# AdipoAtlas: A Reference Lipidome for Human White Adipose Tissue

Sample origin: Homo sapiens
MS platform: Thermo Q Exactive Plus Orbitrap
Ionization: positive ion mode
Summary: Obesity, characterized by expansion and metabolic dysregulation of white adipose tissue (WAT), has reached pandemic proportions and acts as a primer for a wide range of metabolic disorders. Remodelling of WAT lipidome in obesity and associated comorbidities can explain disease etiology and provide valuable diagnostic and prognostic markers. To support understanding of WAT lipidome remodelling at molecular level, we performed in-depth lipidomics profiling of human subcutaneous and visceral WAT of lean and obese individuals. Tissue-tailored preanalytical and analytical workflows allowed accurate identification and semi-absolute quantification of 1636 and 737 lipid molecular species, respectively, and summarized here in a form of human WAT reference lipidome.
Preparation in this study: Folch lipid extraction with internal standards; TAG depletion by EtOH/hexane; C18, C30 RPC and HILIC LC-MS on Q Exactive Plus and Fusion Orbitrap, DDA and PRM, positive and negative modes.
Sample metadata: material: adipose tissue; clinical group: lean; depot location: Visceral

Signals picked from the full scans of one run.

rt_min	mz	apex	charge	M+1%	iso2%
0.14	158.027	4.8e7	-	-	-
0.29	141.000	1.6e7	-	-	-
0.30	158.027	4.7e7	-	-	-
0.46	124.087	7.5e6	-	-	-
0.47	158.027	4.6e7	1	0	-
0.47	141.000	1.5e7	-	-	-
0.49	231.116	1.1e7	-	-	-
0.50	127.087	2.0e7	-	-	-
0.50	198.185	9.8e6	-	-	-
0.50	102.092	5.4e7	1	6	-
0.50	111.092	3.3e7	-	-	-
0.50	112.076	2.6e7	-	-	-
0.50	141.102	2.3e7	-	-	-
0.50	155.118	2.1e7	-	-	-
0.50	116.107	2.0e7	-	-	-
0.50	114.092	1.9e7	-	-	-
0.50	113.108	1.8e7	-	-	-
0.50	138.103	1.8e7	-	-	-
0.50	122.071	1.6e7	-	-	-
0.50	127.123	1.3e7	-	-	-
0.50	136.087	1.3e7	-	-	-
0.50	128.107	1.1e7	-	-	-
0.50	143.118	1.1e7	-	-	-
0.50	150.103	1.1e7	-	-	-
0.50	142.123	1.0e7	-	-	-
0.50	144.138	1.0e7	-	-	-
0.50	156.138	1.0e7	-	-	-
0.50	129.102	1.0e7	-	-	-
0.50	172.133	9.6e6	-	-	-
0.50	112.087	9.6e6	-	-	-
0.50	154.134	9.3e6	-	-	-
0.50	124.087	9.0e6	-	-	-
0.50	100.076	8.4e6	-	-	-
0.50	126.103	8.3e6	-	-	-
0.50	113.071	7.7e6	-	-	-
0.50	171.149	7.3e6	-	-	-
0.50	263.187	6.6e6	-	-	-
0.50	207.160	6.3e6	-	-	-
0.52	144.982	1.2e7	1	5	50
0.59	144.982	1.1e7	-	-	-
0.63	100.076	6.5e6	-	-	-
0.66	144.982	9.7e6	-	-	-
0.70	158.027	6.4e6	-	-	-
0.73	144.982	9.8e6	-	-	-
0.78	144.982	9.2e6	-	-	-
0.79	100.076	6.3e6	-	-	-
0.85	144.982	9.5e6	-	-	-
0.95	606.370	1.3e7	2	63	-
0.95	628.383	1.1e7	2	62	-
0.95	650.396	8.9e6	2	73	-
0.97	226.952	9.9e7	1	4	1
0.97	158.964	2.1e7	-	-	-
0.97	216.923	2.0e7	-	-	-
0.97	362.926	1.8e7	1	7	-
0.97	430.914	1.6e7	1	6	-
0.97	562.344	1.3e7	2	49	-
0.97	584.357	1.3e7	2	60	-
0.97	540.330	1.1e7	2	58	-
0.97	496.304	9.5e6	2	46	-
0.97	498.901	8.5e6	1	8	-
0.97	474.291	6.8e6	2	46	-
0.98	202.180	3.3e7	1	12	-
0.98	377.233	1.1e7	2	33	-
0.98	518.317	1.1e7	-	-	-
0.98	294.939	9.8e6	-	-	-
0.98	516.302	9.1e6	-	-	-
0.98	421.259	9.1e6	2	41	-
0.98	355.220	7.9e6	2	34	-
0.98	472.275	7.6e6	1	23	-
0.98	672.409	7.3e6	2	66	-
0.98	319.136	6.3e6	1	12	-
0.99	432.280	1.6e7	1	19	-
0.99	316.212	1.5e7	1	20	-
0.99	520.333	1.2e7	1	25	-
0.99	560.328	1.1e7	1	25	-
0.99	275.110	1.0e7	1	9	-
0.99	305.157	1.0e7	1	14	-
1.00	118.123	4.7e7	1	7	-
1.00	217.105	4.2e7	1	9	-
1.00	173.079	3.9e7	1	7	-
1.00	261.131	2.0e7	1	10	-
1.00	256.175	1.3e7	-	-	-
1.00	604.354	1.1e7	1	26	-
1.00	399.246	1.1e7	2	40	-
1.00	358.207	7.7e6	1	13	-
1.00	231.084	6.4e6	1	11	-
1.01	239.149	3.9e7	1	10	-
1.01	300.202	2.4e7	1	12	-
1.01	344.228	2.3e7	1	16	-
1.01	388.254	2.0e7	1	16	-
1.01	476.307	1.4e7	1	23	-
1.01	283.175	1.1e7	1	13	-
1.01	648.380	8.8e6	1	31	-
1.01	608.385	7.4e6	1	26	-
1.01	564.359	9.9e6	-	-	-
1.01	314.181	9.1e6	1	13	-
1.02	248.222	7.0e6	1	14	-
1.03	265.204	8.9e6	2	34	-
1.07	195.123	5.2e7	1	9	-
1.07	151.097	1.6e7	1	8	-
1.07	223.118	6.7e6	1	11	-
1.08	235.181	3.6e7	1	13	1
1.08	123.056	1.2e7	1	7	-
1.09	133.076	3.3e7	1	9	-
1.09	172.072	1.5e7	1	7	-
1.09	195.088	8.4e6	-	-	-
1.10	275.212	1.2e7	1	18	-
1.12	133.076	2.9e7	-	-	-
1.15	114.092	8.2e6	-	-	-
1.19	100.076	6.3e6	-	-	-
1.20	165.048	8.0e6	-	-	-
1.22	256.208	6.7e6	1	14	-
1.24	158.027	7.6e6	1	6	-
1.29	207.159	6.1e7	1	0	1
1.29	224.186	1.8e7	1	11	1
1.29	208.163	7.0e6	1	4	-
1.34	225.069	7.4e6	1	11	5
1.36	194.067	1.1e7	1	8	-
1.39	205.080	8.4e7	1	12	5
1.45	144.982	8.4e6	-	-	-
1.63	144.982	8.0e6	-	-	-
1.65	144.982	8.7e6	-	-	-
1.65	228.196	2.3e7	1	14	-
1.65	250.178	7.4e6	1	13	-
1.72	271.063	6.5e6	1	15	30
1.73	144.982	9.2e6	-	-	-
1.81	144.982	9.1e6	-	-	-
1.94	144.982	9.2e6	-	-	-
2.03	286.144	7.4e6	1	19	1
2.05	294.228	2.0e7	1	15	1
2.05	171.138	1.7e7	1	0	-
2.05	285.079	1.1e7	1	16	32
2.06	277.201	2.0e7	1	14	-
2.06	158.027	7.1e6	-	-	-
2.07	144.982	8.9e6	-	-	-
2.11	144.982	7.9e6	-	-	-
2.13	327.008	6.3e6	1	11	91
2.22	158.027	6.5e6	-	-	-
2.24	198.185	1.0e7	-	-	-
2.24	144.982	8.4e6	-	-	-
2.28	361.173	6.9e6	1	19	2
2.35	144.982	8.1e6	-	-	-
2.39	119.086	7.1e6	-	-	-
2.39	158.027	6.8e6	-	-	-
2.41	198.185	1.2e7	1	13	1
2.41	460.269	7.4e6	1	26	3
2.41	100.076	6.9e6	-	-	-
2.43	415.211	7.5e7	1	26	-
2.43	432.238	6.3e7	1	26	-
2.45	119.086	9.0e6	1	10	-
2.54	144.982	8.4e6	-	-	-
2.61	100.076	6.4e6	-	-	-
2.78	198.185	1.1e7	-	-	-
2.85	144.982	8.0e6	-	-	-
2.95	144.982	7.5e6	-	-	-
3.02	144.982	8.1e6	-	-	-
3.04	158.027	7.0e6	-	-	-
3.16	144.982	7.9e6	-	-	-
3.20	158.027	7.3e6	-	-	-
3.38	158.027	7.9e6	-	-	-
3.47	294.206	2.3e7	1	19	1
3.53	235.169	1.1e7	-	-	-
3.76	267.172	2.6e7	1	12	1
3.78	158.027	7.5e6	-	-	-
3.95	144.982	8.3e6	-	-	-
3.95	100.076	6.3e6	-	-	-
3.97	308.256	7.8e6	1	19	2
3.98	149.023	1.9e7	-	-	-
3.98	286.274	1.1e7	1	18	-
4.02	158.027	7.4e6	-	-	-
4.02	149.023	3.7e7	-	-	-
4.07	149.023	8.5e7	-	-	-
4.12	149.023	1.7e8	-	-	-
4.15	144.982	7.8e6	-	-	-
4.15	317.115	7.8e6	-	-	-
4.17	150.027	1.6e7	1	4	1
4.18	279.159	2.3e8	1	17	1
4.18	149.023	1.9e8	1	0	1
4.18	205.086	8.2e7	1	14	1
4.18	302.144	7.1e6	1	8	-
4.19	150.027	1.7e7	1	4	1
4.21	301.141	4.0e7	-	-	-
4.23	144.982	7.8e6	-	-	-
4.27	144.982	8.3e6	-	-	-
4.36	100.076	6.6e6	-	-	-
4.43	144.982	7.9e6	-	-	-
4.50	288.290	1.2e7	1	18	2
4.50	310.272	7.7e6	1	18	-
4.55	158.027	7.7e6	-	-	-
4.74	158.027	8.2e6	-	-	-
4.86	198.185	1.2e7	-	-	-
4.94	300.290	1.1e8	1	19	2
4.94	282.279	2.8e7	1	20	1
4.95	322.272	5.1e7	1	19	2
5.01	144.982	8.3e6	-	-	-
5.09	158.027	8.5e6	-	-	-
5.10	144.982	8.4e6	-	-	-
5.16	520.340	1.0e7	1	27	-
5.17	482.369	7.7e6	1	26	4
5.23	438.343	9.8e6	1	25	3
5.27	394.316	1.3e7	1	20	2
5.27	350.290	1.2e7	1	19	2
5.28	227.200	8.2e6	1	15	-
5.29	158.027	8.7e6	-	-	-
5.30	289.237	6.4e6	1	16	1
5.48	158.027	8.5e6	-	-	-
5.67	144.982	8.5e6	-	-	-
5.74	326.378	5.7e7	1	23	3
5.74	158.027	8.9e6	-	-	-
5.85	144.982	9.1e6	-	-	-
5.97	144.982	8.4e6	-	-	-
6.07	144.982	8.4e6	-	-	-
6.09	158.027	9.4e6	1	7	-
6.12	198.185	1.1e7	-	-	-
6.22	104.107	7.9e6	-	-	-
6.29	104.107	1.0e7	-	-	-
6.31	496.340	3.7e7	1	26	4
6.34	144.982	7.5e6	-	-	-
6.55	104.107	1.7e7	1	6	-
6.56	529.399	4.8e7	1	28	4
6.56	551.381	6.8e6	1	30	5
6.62	104.107	1.5e7	-	-	-
6.62	522.356	1.2e7	1	28	5
6.67	158.027	8.8e6	-	-	-
6.76	280.263	8.4e6	-	-	-
6.83	144.982	8.2e6	-	-	-
6.94	144.982	9.3e6	-	-	-
6.95	420.332	1.8e7	1	25	3
7.13	158.027	9.6e6	-	-	-
7.27	144.982	9.6e6	-	-	-
7.40	144.982	8.0e6	-	-	-
7.54	144.982	9.2e6	-	-	-
7.58	158.027	1.0e7	1	7	-
7.66	158.027	9.4e6	-	-	-
7.81	158.027	1.0e7	-	-	-
7.91	144.982	9.2e6	-	-	-
7.92	158.027	1.0e7	-	-	-
7.97	256.263	1.7e7	1	17	1
8.00	100.076	6.6e6	-	-	-
8.02	144.982	8.8e6	-	-	-
8.20	144.982	9.7e6	-	-	-
8.20	394.293	6.6e6	1	23	2
8.25	158.027	9.5e6	-	-	-
8.26	282.279	3.3e7	1	20	2
8.30	144.982	9.2e6	-	-	-
8.32	158.027	9.4e6	-	-	-
8.49	144.982	9.2e6	-	-	-
8.57	524.371	1.6e7	1	28	4
8.62	158.027	9.9e6	1	7	-
8.73	158.027	8.8e6	-	-	-
8.77	158.027	1.0e7	-	-	-
8.83	379.282	1.6e7	1	24	3
8.91	144.982	9.5e6	-	-	-
8.93	158.027	1.1e7	-	-	-
8.97	144.982	9.8e6	-	-	-
9.03	158.027	1.0e7	-	-	-
9.06	518.457	1.5e7	1	35	7
9.17	198.185	1.2e7	-	-	-
9.17	100.076	7.4e6	-	-	-
9.25	144.982	9.7e6	-	-	-
9.32	404.350	4.2e7	1	25	5
9.32	382.368	1.8e8	1	26	3
9.36	158.027	9.8e6	-	-	-
9.41	158.027	1.0e7	-	-	-
9.43	165.091	9.9e6	1	12	-
9.43	429.373	9.2e6	1	33	-
9.52	100.076	6.8e6	-	-	-
9.60	158.027	1.1e7	1	7	-
9.76	144.982	9.7e6	-	-	-
9.82	409.331	9.1e6	1	28	-
9.89	158.027	1.1e7	-	-	-
9.97	158.027	1.0e7	-	-	-
10.02	158.027	1.0e7	-	-	-
10.10	158.027	1.1e7	-	-	-
10.10	565.404	7.7e6	1	44	-
10.15	444.405	6.9e7	1	29	4
10.15	466.387	4.5e7	1	29	4
10.15	198.185	1.2e7	-	-	-
10.23	284.295	1.3e7	1	19	2
10.23	100.076	6.7e6	1	11	-
10.27	310.310	2.6e7	1	22	2
10.27	144.982	9.8e6	-	-	-
10.30	391.284	2.8e7	1	26	3
10.30	149.023	8.7e6	1	9	1
10.35	413.266	1.0e7	1	26	3
10.36	144.982	9.0e6	-	-	-
10.36	149.023	7.8e6	-	-	-
10.38	158.027	1.0e7	-	-	-
10.38	144.982	1.0e7	-	-	-
10.48	158.027	9.9e6	-	-	-
10.57	371.315	8.7e6	1	24	3
10.59	144.982	9.7e6	-	-	-
10.63	158.027	1.1e7	-	-	-
10.66	336.326	2.2e7	1	24	-
10.66	198.185	1.2e7	-	-	-
10.70	144.982	9.8e6	-	-	-
10.72	158.027	1.1e7	-	-	-
10.80	144.982	9.9e6	-	-	-
10.86	158.027	1.1e7	-	-	-
10.91	158.027	1.1e7	-	-	-
10.94	158.027	1.1e7	-	-	-
11.00	144.982	1.0e7	-	-	-
11.05	158.027	1.0e7	-	-	-
11.14	158.027	1.2e7	-	-	-
11.19	158.027	1.1e7	-	-	-
11.20	581.392	1.1e7	1	36	7
11.30	144.982	1.0e7	-	-	-
11.35	158.027	1.1e7	-	-	-
11.36	198.185	1.3e7	-	-	-
11.36	100.076	7.0e6	-	-	-
11.42	158.027	1.0e7	-	-	-
11.42	144.982	9.9e6	-	-	-
11.46	158.027	1.1e7	-	-	-
11.49	144.982	9.1e6	-	-	-
11.55	158.027	1.2e7	-	-	-
11.62	144.982	9.1e6	-	-	-
11.64	158.027	1.1e7	1	7	1
11.74	214.090	1.7e8	-	-	-
11.78	565.404	1.6e7	1	48	10
11.80	283.206	8.8e6	2	44	-
11.81	450.392	3.6e7	-	-	-
11.81	100.076	6.9e6	-	-	-
11.85	428.410	5.8e7	1	28	-
11.85	451.395	9.5e6	-	-	-
11.88	158.027	1.2e7	1	7	-
11.92	198.185	1.2e7	-	-	-
11.92	144.982	1.0e7	-	-	-
12.06	100.076	6.8e6	-	-	-
12.07	198.185	1.2e7	-	-	-
12.13	158.027	1.2e7	-	-	-
12.16	216.085	8.4e6	-	-	-
12.25	338.341	1.1e9	1	24	2
12.25	675.676	8.8e7	1	48	12
12.25	361.327	1.2e7	1	9	-
12.25	321.315	6.6e6	1	22	-
12.26	557.392	4.4e7	1	33	5
12.28	360.323	4.4e7	-	-	-
12.30	198.185	1.4e7	1	14	-
12.30	100.076	7.2e6	-	-	-
12.38	100.076	6.6e6	-	-	-
12.38	144.982	1.0e7	-	-	-
12.38	423.347	6.3e6	1	26	4
12.47	214.090	1.7e8	-	-	-
12.47	158.027	1.2e7	-	-	-
12.49	583.408	7.3e7	1	35	7
12.49	605.390	1.6e7	1	39	6
12.64	158.027	1.1e7	-	-	-
12.69	214.090	1.7e8	-	-	-
12.69	158.027	1.2e7	-	-	-
12.87	647.512	2.1e7	1	39	8
12.87	828.544	8.0e6	-	-	-
12.87	100.076	7.3e6	-	-	-
12.89	158.027	1.2e7	1	6	-
12.96	100.076	6.4e6	-	-	-
13.08	144.982	9.9e6	-	-	-
13.10	158.027	1.2e7	-	-	-
13.15	158.027	1.2e7	-	-	-
13.18	158.027	1.2e7	-	-	-
13.26	198.185	1.3e7	-	-	-
13.27	144.982	9.7e6	-	-	-
13.32	666.491	2.4e7	1	39	9
13.32	644.509	1.0e7	1	39	9
13.34	144.982	9.2e6	-	-	-
13.34	100.076	6.7e6	-	-	-
13.35	429.373	6.2e7	1	31	5
13.37	469.365	2.2e7	1	30	5
13.38	158.027	1.3e7	-	-	-
13.39	144.982	9.1e6	-	-	-
13.42	214.090	1.9e8	1	0	-
13.42	158.027	1.3e7	-	-	-
13.43	144.982	9.1e6	-	-	-
13.46	158.027	1.2e7	-	-	-
13.49	100.076	6.3e6	-	-	-
13.53	158.027	1.1e7	1	7	-
13.56	144.982	1.0e7	-	-	-
13.59	447.383	6.4e6	1	29	-
13.62	158.027	1.3e7	-	-	-
13.72	158.027	1.1e7	1	7	-
13.76	158.027	1.2e7	-	-	-
13.78	144.982	9.6e6	-	-	-
13.86	158.027	1.3e7	-	-	-
13.96	144.982	9.4e6	-	-	-
14.03	585.424	1.1e7	1	37	-
14.03	144.982	8.2e6	-	-	-
14.04	158.027	1.2e7	-	-	-
14.07	100.076	6.6e6	-	-	-
14.11	158.027	1.3e7	-	-	-
14.13	366.373	1.5e7	1	27	3
14.13	144.982	9.4e6	-	-	-
14.17	487.376	7.5e6	-	-	-
14.18	158.027	1.3e7	-	-	-
14.26	158.027	1.2e7	1	7	-
14.33	158.027	1.3e7	-	-	-
14.36	340.357	1.7e7	1	23	2
14.40	504.439	3.3e7	1	32	5
14.40	482.457	2.5e7	1	33	6
14.40	464.446	1.4e7	1	35	5
14.43	214.090	2.0e8	1	0	-
14.43	144.982	9.2e6	-	-	-
14.66	675.543	1.2e7	-	-	-
